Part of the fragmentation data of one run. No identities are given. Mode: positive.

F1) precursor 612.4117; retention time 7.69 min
-----
110.0688   33
117.1163   49
169.0479   37
185.0765   35
227.1679   31
256.2162   38
262.1381   31
269.1942   55
270.0908   33
276.1712   36
310.2018   32
318.2096   39
331.1944   54
354.0926   31
389.2512   35
411.2928   33
421.3588   40
429.2874   34
446.2484   32
448.3120   47
505.3259   152
539.2376   96
572.3275   31
609.8925   37
610.2678   54
610.3388   32
610.4070   36
612.4140   1000
-----

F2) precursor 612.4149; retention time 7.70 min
-----
165.0893   29
172.1001   26
177.1702   31
217.1071   36
233.1724   28
253.0826   25
267.0868   33
289.1749   26
308.1387   23
311.1351   26
311.2057   28
371.2364   43
415.0318   22
436.2807   23
438.2024   22
447.2881   49
447.3303   26
487.3636   29
505.3313   24
513.3561   27
530.3503   30
546.3604   29
553.3354   26
607.8747   26
609.2404   23
609.2864   25
610.4418   25
612.4142   1000
-----

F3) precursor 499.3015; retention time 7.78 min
-----
123.1140   91
142.9441   152
149.0958   117
169.1236   82
186.1399   90
195.1274   82
234.1147   142
237.1293   86
283.1853   91
291.1224   82
300.1907   78
325.2521   103
333.1872   78
350.0681   78
356.2513   68
379.3440   102
387.2245   108
388.2279   85
390.1813   75
409.3008   98
411.3619   108
415.8162   120
459.0296   68
465.2946   118
497.2178   76
497.3188   68
497.3480   138
499.3030   1000
-----

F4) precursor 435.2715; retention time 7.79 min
-----
139.1452   141
185.0820   83
185.1134   71
209.0783   103
255.1757   64
265.1335   100
274.1195   99
287.2127   79
317.2442   83
323.1376   84
324.9610   51
378.2798   140
381.3458   74
431.4300   57
433.4316   75
435.2740   1000
-----

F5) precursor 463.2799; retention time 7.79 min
-----
109.0647   74
111.1215   110
133.1041   80
151.0790   58
152.9858   63
173.1269   66
175.1059   64
189.0979   75
191.1019   68
191.1382   66
211.0998   69
220.1342   62
241.0833   105
252.1830   67
262.1912   54
267.1424   68
275.2690   70
281.0450   56
283.2070   59
309.2159   61
313.2051   69
355.2307   356
356.2373   85
398.3495   68
425.3381   74
426.3170   61
461.3168   239
463.2778   1000
-----

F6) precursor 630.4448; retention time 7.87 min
-----
97.0968   356
117.0854   722
123.1161   299
175.1334   597
202.0466   379
211.1508   346
233.1733   641
234.1782   557
291.1484   440
313.2604   443
327.2215   584
331.2074   715
332.2049   312
335.2614   362
389.2495   866
447.2950   1000
458.2274   359
459.2488   335
499.2942   309
505.3333   618
506.3271   500
531.3651   325
561.3662   315
563.3794   725
572.3946   467
573.3952   453
603.4003   342
621.3997   322
-----

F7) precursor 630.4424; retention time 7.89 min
-----
100.1106   212
117.0754   194
117.0891   232
157.1028   247
157.1244   602
159.1350   234
175.1314   413
193.1289   192
233.1762   284
275.2011   288
313.1953   356
331.2147   393
331.2607   192
332.2138   301
389.2538   904
390.2574   362
445.2706   347
447.2945   876
448.2935   207
460.2668   258
463.3254   325
503.3129   269
505.3316   1000
506.3434   194
520.2833   218
563.3712   395
572.3936   244
621.4158   489
-----

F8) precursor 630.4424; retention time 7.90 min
-----
115.0786   321
175.1354   479
177.1286   307
215.1497   425
221.1464   267
233.1749   409
234.1220   289
281.1489   262
290.1542   270
291.2183   251
307.1602   243
313.2037   495
321.2141   292
325.2708   246
331.2171   460
332.2134   286
371.2411   476
389.2544   1000
390.2578   323
429.2960   243
447.2881   719
448.2938   377
452.3418   270
505.3405   735
506.3374   976
545.3896   289
561.3624   516
563.3724   554
-----

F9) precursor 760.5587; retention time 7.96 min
-----
120.0834   94
137.0993   92
138.0893   106
144.0896   70
156.1017   72
161.0717   86
161.0938   115
161.1288   78
184.0738   1000
185.0750   110
245.2389   59
261.2230   68
262.2407   72
272.2613   78
274.2525   113
278.2455   107
290.2480   92
298.2571   69
308.2560   121
362.3083   68
429.3899   70
435.2624   61
498.3773   70
580.4942   66
580.5378   61
607.8425   60
757.5238   62
758.4859   63
-----

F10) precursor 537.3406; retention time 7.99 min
-----
139.0733   82
145.0767   85
148.0870   102
152.1433   99
162.1020   82
167.0693   125
171.0977   110
185.0920   82
191.1065   466
193.0520   114
201.1023   84
208.1322   88
213.0792   265
219.0999   112
231.1380   104
236.1265   1000
237.1561   92
254.1379   367
255.1394   87
296.1458   135
303.1727   87
331.2307   94
365.1635   83
366.2566   91
367.2722   91
425.2179   194
535.3216   305
537.3381   934
-----

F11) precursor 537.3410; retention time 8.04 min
-----
95.0878   96
149.0648   196
168.0685   111
177.0467   105
181.1620   94
195.0653   328
203.1435   146
211.0562   106
213.0751   1000
224.1324   121
233.1544   87
241.1265   190
277.2087   96
284.8090   113
285.0021   114
301.1839   90
320.2268   92
331.2545   95
365.1911   286
421.2325   101
421.2544   182
425.2016   172
477.3173   647
479.2574   89
535.2793   92
535.3191   217
535.3941   87
537.3351   684
-----

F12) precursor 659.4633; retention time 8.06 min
-----
99.0849   161
117.0895   450
136.0595   200
157.1228   179
175.1339   652
206.1437   163
210.0790   163
221.1152   213
233.1731   178
244.1983   151
287.1608   178
302.8234   198
331.2075   159
371.2386   189
389.2476   1000
390.2513   215
400.2396   157
447.2984   454
478.4392   209
505.3390   378
547.4054   151
563.3795   320
575.2715   247
599.4030   159
608.2180   155
621.3558   187
621.4170   344
657.4954   241
-----

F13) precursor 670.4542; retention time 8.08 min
-----
95.0399   32
121.0681   31
178.8658   25
184.0681   24
197.1188   22
241.1578   32
299.0691   31
359.0263   28
371.2357   26
392.3013   22
422.2771   34
426.3846   24
453.3533   22
497.3442   24
503.3001   22
543.3625   26
549.4954   24
553.4434   27
556.3362   25
568.4220   70
573.4808   21
593.3954   34
598.4929   27
622.0401   72
622.4051   30
623.0251   43
668.4781   24
670.4543   1000
-----

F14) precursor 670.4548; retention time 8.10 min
-----
110.0861   24
111.0796   25
117.0851   24
124.9809   26
151.1500   27
161.1279   23
185.0850   22
213.1381   25
217.1132   24
219.1146   29
223.0568   22
227.1279   24
255.2064   24
280.1478   26
285.0122   23
311.2886   22
350.0945   24
361.1696   32
377.3017   26
432.2705   23
447.2897   36
453.1792   29
505.3355   50
573.4974   25
621.9884   25
622.0419   62
667.4133   43
670.4534   1000
-----

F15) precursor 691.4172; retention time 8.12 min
-----
119.0905   26
135.1211   40
140.0705   45
153.1138   28
154.0672   30
184.0684   65
189.1401   30
209.1124   32
212.1012   30
218.1149   31
219.1714   47
235.2396   33
282.1312   26
287.1698   28
314.2083   29
354.2191   33
359.1797   28
366.1972   28
416.0539   29
421.3147   29
471.2422   26
476.3580   29
507.5019   27
519.3875   39
549.3954   29
626.5319   28
657.5612   30
691.4182   1000
-----

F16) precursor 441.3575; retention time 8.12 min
-----
105.0674   363
105.0951   419
121.1016   581
123.1179   512
133.1029   707
147.1150   484
164.0931   428
173.1245   381
174.1411   507
175.0158   488
175.1459   460
177.1286   577
177.1612   368
186.0935   363
188.0724   363
189.0849   368
189.1662   1000
191.1823   484
195.1119   419
218.1968   428
219.2126   567
241.1548   358
328.1956   726
329.2002   456
340.3125   423
360.3370   400
367.8000   386
425.3364   521
-----

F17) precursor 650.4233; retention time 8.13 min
-----
122.0326   142
182.0789   126
193.1176   162
195.1121   134
200.0942   171
284.1470   505
285.1542   110
291.2094   155
333.3150   112
365.3451   122
366.1560   155
396.2677   469
397.2773   173
408.3404   131
414.2762   166
434.2920   168
456.2926   293
478.2742   250
508.4210   122
538.3085   123
568.4227   381
569.4303   137
590.3977   1000
591.4111   327
592.4052   144
647.4330   133
648.4214   258
650.4271   551
-----

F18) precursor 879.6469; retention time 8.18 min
-----
135.1199   42
205.1918   47
250.2528   54
262.2545   481
263.2563   151
305.9834   58
355.2035   40
377.3195   65
447.2637   60
451.3171   1000
452.3170   267
453.3251   99
510.4729   40
516.4780   159
517.4669   53
518.4881   45
534.4908   154
535.4882   51
696.5503   79
-----

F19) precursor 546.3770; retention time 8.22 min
-----
137.0618   141
144.0763   41
165.0533   59
183.0423   37
183.0694   273
225.0714   48
233.1400   43
251.2032   39
265.0648   50
269.9608   41
281.0299   45
308.1969   52
376.1862   38
377.1900   49
432.1662   51
432.2431   108
432.3131   58
433.2380   67
434.2478   204
435.2545   45
437.2181   89
489.3606   39
490.3096   42
493.9963   41
543.4304   230
544.3513   180
544.4366   119
546.3755   1000
-----

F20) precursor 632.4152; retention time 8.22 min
-----
165.0846   74
183.0660   61
191.0650   79
211.0972   76
217.1303   68
221.0960   66
223.0613   60
266.1416   74
290.1310   65
293.1682   63
308.1421   200
326.1592   74
326.2679   66
361.1233   66
367.2202   70
460.2591   127
465.3230   78
517.3368   66
518.2795   78
519.2717   66
520.2915   79
570.3887   75
572.3934   231
572.5178   64
573.3862   132
629.4009   87
630.4030   193
632.4106   1000
-----

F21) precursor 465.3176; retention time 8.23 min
-----
121.0669   145
123.0410   89
135.0805   106
141.0536   97
147.1161   116
173.1272   89
183.0643   174
183.1200   82
184.0657   178
189.8779   107
199.1423   112
216.1879   110
227.1764   97
232.2141   116
257.2294   133
267.2140   106
267.9980   97
268.1834   103
270.2273   106
291.1709   136
345.2425   82
353.1934   159
355.2045   97
379.2647   106
409.3303   91
423.2668   148
463.3170   423
465.3191   1000
-----

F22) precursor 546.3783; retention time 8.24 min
-----
135.0714   54
137.0575   79
139.0329   54
165.0547   73
167.0712   37
179.0721   42
183.0655   284
185.0806   39
188.0781   46
222.1138   38
223.1987   46
243.0986   37
249.1104   72
275.1525   50
290.1391   43
371.2736   46
377.1889   67
432.2347   116
434.2580   242
437.2152   100
462.8236   37
489.3170   78
490.3287   40
513.4407   49
543.4275   76
544.3464   72
544.4256   70
546.3745   1000
-----

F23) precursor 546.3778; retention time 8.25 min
-----
95.0843   41
137.0643   40
139.0757   33
141.0500   29
155.0676   36
165.0539   38
165.0808   29
167.0703   28
174.1446   30
183.0683   83
225.0714   33
227.0822   39
234.2028   37
249.1082   30
255.0834   30
263.1230   34
277.1415   29
377.1931   29
432.2299   33
434.2516   190
435.2476   71
486.3495   43
488.3035   49
490.3061   71
491.3133   44
503.3224   35
544.3593   134
546.3723   1000
-----

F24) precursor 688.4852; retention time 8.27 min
-----
117.0917   661
136.0832   206
175.1375   375
184.0676   194
185.1133   196
197.1308   173
223.0896   175
226.1011   196
233.1782   316
234.2214   175
243.0811   180
285.0927   224
313.1950   208
331.2043   341
385.2336   188
389.2541   588
447.2924   1000
469.4235   169
479.3360   178
505.3331   704
549.4933   208
550.4954   177
561.3607   227
563.3812   314
575.4952   196
621.4116   361
685.4570   263
686.4819   394
-----

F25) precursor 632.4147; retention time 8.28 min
-----
161.1267   137
205.1203   234
222.1498   105
223.0806   125
224.1004   155
248.1299   597
249.1311   128
266.1413   888
269.1823   106
281.1768   138
284.1474   135
285.0112   278
293.1720   1000
336.3298   112
357.0703   215
365.2089   116
396.2789   138
458.2733   113
461.2645   127
474.4687   112
477.3051   118
478.3258   152
491.3329   132
520.2889   226
570.3555   120
572.3890   210
630.4089   188
632.4092   968
-----

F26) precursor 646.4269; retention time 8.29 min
-----
97.0993   25
187.0725   24
207.1359   59
216.1012   35
223.0949   42
234.1475   278
235.1486   41
237.1108   66
260.1681   25
262.1433   78
280.1534   205
281.1552   78
292.1533   22
293.1982   23
306.1713   23
362.1587   35
391.2107   74
414.2886   37
422.1691   24
474.2773   101
475.2939   53
532.2944   30
534.3009   191
535.3068   23
586.4067   179
587.4049   148
644.4118   108
646.4297   1000
-----

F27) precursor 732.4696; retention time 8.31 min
-----
175.0865   50
184.0739   182
233.1526   68
247.1556   50
249.1083   59
260.1654   122
261.1653   78
277.1453   71
277.2221   60
279.1530   53
288.1574   96
289.1636   62
306.1707   216
307.1746   93
310.1623   58
324.1774   55
388.1690   73
419.7123   68
501.3012   53
560.3252   101
589.5300   71
590.4755   62
620.3434   70
672.4465   236
673.4478   231
699.4650   77
730.4599   60
732.4596   1000
-----

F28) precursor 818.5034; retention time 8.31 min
-----
124.9982   52
184.0725   1000
184.1259   44
185.0742   61
185.1288   41
286.1775   93
332.1783   87
333.1910   67
393.2102   49
397.1894   40
586.3679   46
647.4352   76
758.4812   106
759.4843   54
818.5026   582
-----

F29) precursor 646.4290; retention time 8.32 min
-----
175.1451   22
207.1360   110
216.1399   38
223.0945   50
234.1490   151
235.1522   24
237.1160   22
259.0955   22
262.1444   77
278.1379   33
280.1562   155
280.2189   34
304.1485   29
331.1864   33
362.1617   33
422.1763   47
425.3356   25
438.2793   23
474.2781   139
475.2878   52
526.3821   34
527.3899   22
534.2990   70
586.4055   256
587.4044   49
588.4079   26
644.4067   47
646.4292   1000
-----

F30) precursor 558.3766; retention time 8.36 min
-----
119.0754   105
156.0655   109
162.1116   83
171.0799   93
175.0782   114
197.0803   167
203.0779   109
221.1876   87
234.1090   175
236.1283   368
255.1441   117
276.1235   90
281.1659   104
290.1389   120
300.7214   100
334.1234   281
335.1291   256
386.2300   116
388.2537   157
393.2245   86
402.2613   197
446.2502   706
447.2528   285
448.2650   488
498.3547   183
500.3678   146
501.3742   85
558.3726   1000
-----

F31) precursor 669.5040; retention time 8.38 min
-----
115.0901   230
121.1025   177
132.0976   181
155.0314   157
171.0095   147
188.1464   157
192.0638   157
199.1044   185
199.1661   175
241.1286   202
245.9255   161
262.1364   169
280.1557   290
290.1803   165
301.0670   173
303.1181   181
336.2064   260
345.1718   238
391.2974   286
432.1107   194
463.3179   157
475.3021   165
515.2355   153
534.3779   149
538.3412   163
622.0376   1000
623.0211   194
629.0314   204
-----

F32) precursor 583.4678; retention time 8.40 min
-----
95.0765   152
141.0825   111
149.0928   162
184.0696   178
197.0809   166
221.1108   120
235.1615   199
236.1292   153
237.1380   146
237.2265   125
254.1425   196
255.2119   113
259.2035   152
263.1382   159
275.1978   146
290.2303   113
291.2263   129
323.1384   169
409.8539   153
411.9866   136
456.2464   161
471.1966   113
496.0054   161
542.1463   134
546.4559   125
558.0189   1000
558.0699   139
559.0248   161
-----

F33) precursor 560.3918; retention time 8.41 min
-----
147.1160   29
162.1252   28
163.1100   49
180.1378   29
190.1231   126
208.1319   117
234.1104   57
236.1258   226
237.1294   36
252.1235   28
254.1364   153
255.1363   28
276.1217   43
303.1515   33
305.1692   119
336.1399   55
386.2291   36
388.2441   223
389.2440   72
446.2470   32
448.2650   160
449.2678   59
498.3524   34
500.3676   333
501.3709   141
502.3759   52
558.3787   80
560.3865   1000
-----

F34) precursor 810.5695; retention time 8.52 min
-----
231.1137   41
321.0917   50
348.3012   64
363.1847   40
385.1693   40
413.2540   50
418.3244   78
427.3535   42
502.3513   54
640.4032   55
666.4186   1000
667.4256   270
668.4267   102
721.4545   43
778.5414   110
792.5461   97
810.5703   148
-----

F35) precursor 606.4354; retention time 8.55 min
-----
149.0964   273
160.0863   118
177.1000   109
189.1291   132
199.1110   148
207.1359   210
217.1221   626
235.1306   249
258.1481   544
259.1528   326
276.1603   1000
277.1619   259
295.1847   132
314.2295   107
322.1644   579
323.1671   151
336.1761   755
337.1852   148
351.2710   128
364.1692   301
365.1716   118
390.3272   119
434.2887   592
448.3067   219
494.3122   332
495.3145   191
604.4282   113
606.4341   608
-----

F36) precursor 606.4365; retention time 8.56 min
-----
149.0964   56
161.1294   63
172.1089   58
189.1304   105
190.1237   159
207.1364   67
217.1214   424
218.1235   140
219.1373   62
230.1299   61
234.1481   130
235.1323   245
249.1442   55
258.1472   515
259.1511   100
276.1578   1000
277.1599   121
294.1707   58
322.1626   785
323.1711   66
336.1788   744
337.1783   82
364.1714   159
382.1798   207
434.2824   257
435.2887   115
494.3141   161
606.4318   410
-----

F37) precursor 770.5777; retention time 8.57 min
-----
127.0339   240
138.0907   507
171.1746   190
184.0732   1000
217.1049   389
245.2238   357
262.2520   354
265.2513   213
273.2254   401
282.2813   461
290.2480   963
291.2349   225
295.2633   193
300.2886   395
321.0977   214
388.2301   257
402.3370   363
408.3489   446
420.3430   499
420.3875   199
438.3598   510
490.2887   190
572.5092   320
573.4969   211
576.5455   254
590.5082   222
591.5301   213
767.4750   268
-----

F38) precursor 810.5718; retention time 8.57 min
-----
348.2830   110
384.1649   123
666.4194   1000
667.4282   318
668.4372   58
792.5417   53
793.5721   68
810.5676   232
-----

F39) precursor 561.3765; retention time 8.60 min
-----
115.0740   76
133.1052   99
138.0491   60
142.0583   51
149.1031   69
162.1250   68
185.1146   84
190.1661   62
192.1407   49
224.1275   81
235.0898   82
235.1333   117
237.1094   273
254.1393   50
281.1504   54
291.2396   71
292.2415   55
340.1745   66
388.2567   73
389.2310   81
445.3287   64
448.2605   66
513.4139   57
546.3993   71
558.4604   139
559.3876   134
559.4423   98
561.3770   1000
-----

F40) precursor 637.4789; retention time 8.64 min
-----
145.0270   150
177.0511   170
205.1395   252
206.1205   147
223.1429   421
224.1464   190
251.1418   492
269.1511   625
270.1491   154
307.2064   311
311.1520   557
330.1710   193
335.1897   278
353.2037   313
363.2609   663
364.2660   185
381.2730   1000
382.2732   516
395.2879   186
423.2862   461
424.2852   248
441.2960   623
465.3301   479
466.3374   317
493.3987   190
553.4230   412
577.4559   375
637.4732   490
-----

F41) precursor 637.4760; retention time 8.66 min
-----
165.1804   125
177.0516   237
223.1440   1000
224.1268   234
224.1478   223
249.2201   122
251.1373   282
257.1166   180
269.1512   820
270.1516   212
275.1250   160
307.2070   268
311.1640   326
335.1934   508
335.2832   283
353.2093   398
363.2615   326
381.2742   855
382.2848   121
423.2860   325
424.2944   308
441.2992   211
465.3365   602
466.3385   327
553.4150   189
563.5165   120
577.4621   272
578.4554   124
-----

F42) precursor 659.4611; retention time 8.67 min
-----
129.0751   91
149.1358   216
155.9777   108
189.0549   110
193.0871   184
203.1821   132
223.1429   557
234.1093   101
235.0975   90
237.0850   110
239.0891   602
269.1491   433
278.1252   102
307.1419   94
307.2071   239
353.1770   116
354.2049   95
357.2507   102
443.3349   115
465.3314   164
487.3110   221
547.3372   138
577.4583   160
599.4318   676
600.4384   134
656.4459   125
657.4651   89
659.4549   1000
-----

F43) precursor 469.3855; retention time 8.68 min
-----
98.0594   67
109.1000   28
149.0950   22
171.1001   57
175.1427   34
189.0912   28
191.1747   47
223.1496   55
237.1467   49
263.1759   40
288.2466   49
291.2648   38
302.1811   55
344.1118   44
401.0013   41
411.3236   45
462.6550   23
469.3850   1000
-----

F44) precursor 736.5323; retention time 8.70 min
-----
99.0783   50
109.0978   71
111.1141   47
171.1147   56
184.0753   88
189.1651   72
202.1177   50
210.0162   51
214.1204   51
216.0652   54
271.2383   44
316.1563   55
320.1517   125
352.2264   43
352.3267   42
371.0938   46
374.1778   43
382.1503   45
413.4027   63
453.2130   50
548.2721   58
593.3914   71
597.4854   52
659.4990   47
679.4321   51
733.5338   46
734.4750   47
736.5281   1000
-----

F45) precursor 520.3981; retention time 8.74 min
-----
106.0516   41
133.0995   45
149.0913   70
149.1041   60
173.1037   66
181.1227   71
182.1256   51
191.1053   429
192.1123   59
208.1319   93
209.1153   110
232.1317   79
237.1068   42
250.1442   1000
251.1501   88
278.1383   349
279.1399   124
296.1467   203
408.2790   169
520.3969   302
-----

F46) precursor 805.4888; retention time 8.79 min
-----
149.0600   144
154.0930   42
163.1113   225
164.1149   46
184.0738   79
219.1713   72
267.1221   143
268.1234   43
309.1412   52
365.1925   59
415.1729   991
416.1783   257
471.2401   780
472.2386   307
473.2481   82
527.2994   1000
528.3119   186
529.3051   72
563.2427   142
564.2275   62
583.3505   53
619.2289   59
619.2836   164
620.2889   73
675.3477   114
731.4203   133
732.4121   48
788.4807   44
-----

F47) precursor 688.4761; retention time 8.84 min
-----
208.2076   28
216.1385   28
218.1522   29
234.1478   16
251.0948   52
262.1410   49
272.1110   17
280.1650   42
288.1227   28
290.1374   43
305.1664   19
306.1308   18
308.1477   114
357.0737   16
400.2442   19
404.2152   20
516.3283   112
517.3338   42
572.3936   27
574.3280   27
576.3475   82
577.3503   57
626.4373   16
628.4561   200
629.4581   103
630.4539   31
686.4558   126
688.4728   1000
-----

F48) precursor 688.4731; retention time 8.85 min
-----
99.0837   17
151.0336   17
160.8279   18
216.0905   21
216.1419   65
244.1307   36
262.1400   84
266.0974   16
270.1150   27
290.1425   18
291.1409   32
308.1501   109
309.1562   19
317.2218   20
404.2074   16
514.3162   25
516.3318   93
517.3339   24
530.5338   18
574.3404   23
575.3363   25
576.3469   51
577.3564   26
626.4426   28
628.4579   214
629.4579   79
686.4581   68
688.4754   1000
-----

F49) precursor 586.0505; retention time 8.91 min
-----
126.0764   90
165.0915   65
173.1562   93
179.0624   64
187.0927   92
192.1375   91
193.1427   84
207.0646   69
209.0806   123
223.0545   76
227.0906   104
237.1034   74
242.1005   61
253.1201   70
255.0822   88
255.1569   92
265.1426   104
269.0895   93
305.2436   61
351.9549   73
396.2807   106
414.9857   61
475.9677   65
502.4242   66
558.0182   1000
559.0216   69
569.4241   63
583.4315   86
-----

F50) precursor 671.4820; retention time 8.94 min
-----
153.0505   196
173.0747   264
175.1412   237
184.0755   189
211.0527   199
267.1148   171
303.1452   157
321.1777   186
337.2691   186
342.2879   164
345.2451   147
359.2591   170
375.2541   153
385.3401   174
391.2437   164
418.2695   257
431.2786   674
445.2907   187
488.3409   177
531.3676   213
542.3905   229
575.5093   250
576.5228   147
583.3940   1000
584.4103   356
630.5140   179
653.4661   271
669.4670   213
-----

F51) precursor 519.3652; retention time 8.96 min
-----
101.0958   117
121.0973   125
123.1202   82
125.0626   120
147.1167   85
154.1312   98
179.1396   76
187.1479   77
209.1277   82
237.0581   101
250.1445   85
251.0449   129
253.1758   91
278.1115   118
295.1249   80
341.1285   36
363.1730   286
364.1759   88
385.3909   147
405.8184   60
407.2395   241
408.2343   91
428.2871   53
516.4023   96
517.3244   146
517.3646   45
519.3623   1000
-----

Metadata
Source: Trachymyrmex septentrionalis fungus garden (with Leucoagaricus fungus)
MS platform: maXis
Method: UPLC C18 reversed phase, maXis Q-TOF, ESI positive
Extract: dichloromethane-methanol 2:1
Material: fungus garden
Setting: Florida (colony collection site)
Latitude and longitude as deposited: 30.48 N, 84.38 W
Health: healthy
Data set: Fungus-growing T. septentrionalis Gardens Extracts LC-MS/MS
